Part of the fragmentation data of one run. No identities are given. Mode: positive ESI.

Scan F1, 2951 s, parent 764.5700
184.0093	100
623.5458	97
378.2711	93
387.2687	39
185.0364	33
746.6003	23
186.0043	22
406.3087	18
404.2703	12
579.5723	12
392.3011	7
359.2572	5
187.0073	5
609.5215	4

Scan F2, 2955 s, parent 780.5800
393.2772	100
392.2780	69
394.2696	51
388.2820	43
762.5862	31
389.2810	28
639.5804	24
387.2703	23
183.9937	8
761.6251	7
419.3069	6
611.5302	5
721.5089	5

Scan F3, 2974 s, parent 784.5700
183.9963	100
725.5350	25
724.5472	18
629.5697	10
643.5793	9
184.9330	5

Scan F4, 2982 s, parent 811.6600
752.5888	100
184.0478	86
751.5695	50
793.7099	17
628.6024	15
753.5901	8
627.5896	7
185.0471	5

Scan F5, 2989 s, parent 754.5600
613.5649	100
393.2677	49
392.2791	32
394.2616	29
736.5869	16
362.2466	12
363.2500	8
361.2328	7
418.2846	5

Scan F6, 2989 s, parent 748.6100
184.0105	100
364.2292	41
185.0188	25
385.2366	15
185.9884	8
730.5388	7

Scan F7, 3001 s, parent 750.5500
364.2819	100
390.3091	71
392.3407	51
387.3214	44
732.5995	35
707.5827	27
361.2921	16
609.5776	15
359.2820	14
184.0832	6
365.2339	6

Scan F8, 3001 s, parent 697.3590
323.3030	100
680.3089	83
339.9995	24
305.2903	17

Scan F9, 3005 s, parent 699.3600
682.3456	100
323.3000	62
325.2969	38
324.3049	25
681.6176	22
341.9824	15
305.3441	11
339.9875	8
340.9386	6
643.4583	6
306.3455	4

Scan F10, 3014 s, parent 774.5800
184.0306	100
633.6042	31
731.5519	21
185.0146	11
390.2564	10

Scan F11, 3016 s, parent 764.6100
184.0195	100
185.0354	30
623.5290	15
186.0293	12
378.2756	11
387.2910	4

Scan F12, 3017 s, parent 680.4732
624.4374	100
311.2701	72
663.5290	41
662.4791	31
623.5501	20
184.0188	16
537.4719	10
568.3985	10
369.2366	8
370.4008	7
185.1010	6
634.6030	5
500.6111	5
539.5332	5
606.4116	5

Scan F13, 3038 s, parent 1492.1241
746.6343	100
760.6744	59
732.5914	43
774.5627	16
972.8145	15
720.6578	13
605.7159	12
788.7202	12
1433.3312	11
971.8671	9
772.7693	9
734.8260	8
704.6061	7
789.7250	6
943.8373	6
758.6696	6
786.8160	6
745.6735	6
748.0421	5
733.5852	5
706.6193	5
748.7717	5
929.6051	4
744.6064	4
970.5464	4
718.5873	4

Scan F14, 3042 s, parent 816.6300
184.0306	100
185.0068	20
631.6055	17
757.5835	14
186.0125	5

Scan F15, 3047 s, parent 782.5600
723.5336	100
183.9918	70
641.6020	44
599.5344	15
627.5658	15
640.6405	5
613.5801	4

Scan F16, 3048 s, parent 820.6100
184.0289	100
679.6103	75
761.6516	14
552.3985	6
760.6680	5

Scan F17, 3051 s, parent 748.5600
607.5488	100
183.9954	32
606.5907	13
605.5914	9
364.2319	8
184.9909	7
608.1926	5

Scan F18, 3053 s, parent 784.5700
184.0229	100
643.6125	39
725.5486	30
724.5668	23
629.5869	6
601.5427	5
185.0147	4

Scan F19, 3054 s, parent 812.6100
183.9990	100
627.5616	84
752.5644	33
753.5461	21
184.9582	10
794.7020	8
628.5620	7

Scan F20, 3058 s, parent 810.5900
751.5519	100
184.0137	66
627.5477	17
750.5868	8
625.5596	7
655.5584	5

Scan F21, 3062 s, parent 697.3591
323.2967	100
680.2872	90
340.0021	22
305.2902	17

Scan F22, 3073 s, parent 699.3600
682.1769	100
323.2723	49
325.2922	26
324.3102	21
280.3362	13
643.6035	11
305.2781	10
519.5703	8
342.0040	8
281.2831	7
339.9856	6
625.5681	5
680.9070	4
307.3052	4

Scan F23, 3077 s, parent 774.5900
184.0257	100
633.5953	16
731.5459	12
184.9726	10
390.2474	9

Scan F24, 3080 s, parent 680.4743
624.4254	100
662.5243	55
663.5242	31
623.5206	28
184.1546	13
568.3688	11
311.2894	5
671.7979	5

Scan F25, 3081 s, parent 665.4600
497.2681	100
553.3306	95
496.2651	73
552.3273	40
440.2019	38
441.2054	36
609.3901	20
495.2610	13
439.1987	12
384.1409	9
184.0724	8
327.2259	5
385.1405	5

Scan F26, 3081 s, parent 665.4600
609.4191	100
608.5338	25
553.3770	12
552.3718	5
610.1260	4

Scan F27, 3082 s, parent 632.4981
503.3673	100
615.5281	59
577.4114	42
559.4238	40
614.8001	39
502.7393	25
447.2491	22
293.2624	21
265.2119	15
341.3159	14
558.7000	14
347.2737	13
342.2857	13
613.7101	11
349.3846	8
291.2603	8
266.1794	7
391.0839	7
557.5149	7
597.3237	6
294.2947	6
576.5413	6
446.4431	5
348.3976	5
267.2914	5
264.3166	5
521.4608	4

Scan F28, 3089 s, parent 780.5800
639.6221	100
364.2708	72
417.3471	38
392.3024	34
762.6398	29
393.2993	28
390.2914	25
389.3259	15
394.3085	14
418.3115	13
721.5320	11
184.0452	10
388.2884	10
391.3297	10
387.3092	6
421.3444	5
420.3438	5

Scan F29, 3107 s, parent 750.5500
364.2457	100
390.2796	72
387.2778	44
392.2809	42
732.5677	33
361.2573	18
609.5541	18
359.2421	11
184.0181	10
707.5394	7
365.2590	6

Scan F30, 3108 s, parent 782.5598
723.4996	100
184.0130	57
641.5942	22
599.5369	15
627.5838	9
393.3021	6
392.2825	5

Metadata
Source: Homo sapiens
MS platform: LTQ Orbitrap Velos
Preparation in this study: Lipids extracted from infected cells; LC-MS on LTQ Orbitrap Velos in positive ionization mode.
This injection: strain: 2B4; treatment: mock infection; material: cells; method: lipidomics, positive ionization, LTQ Orbitrap Velos; time: 36 h post-infection; dose: MOI 5
Study: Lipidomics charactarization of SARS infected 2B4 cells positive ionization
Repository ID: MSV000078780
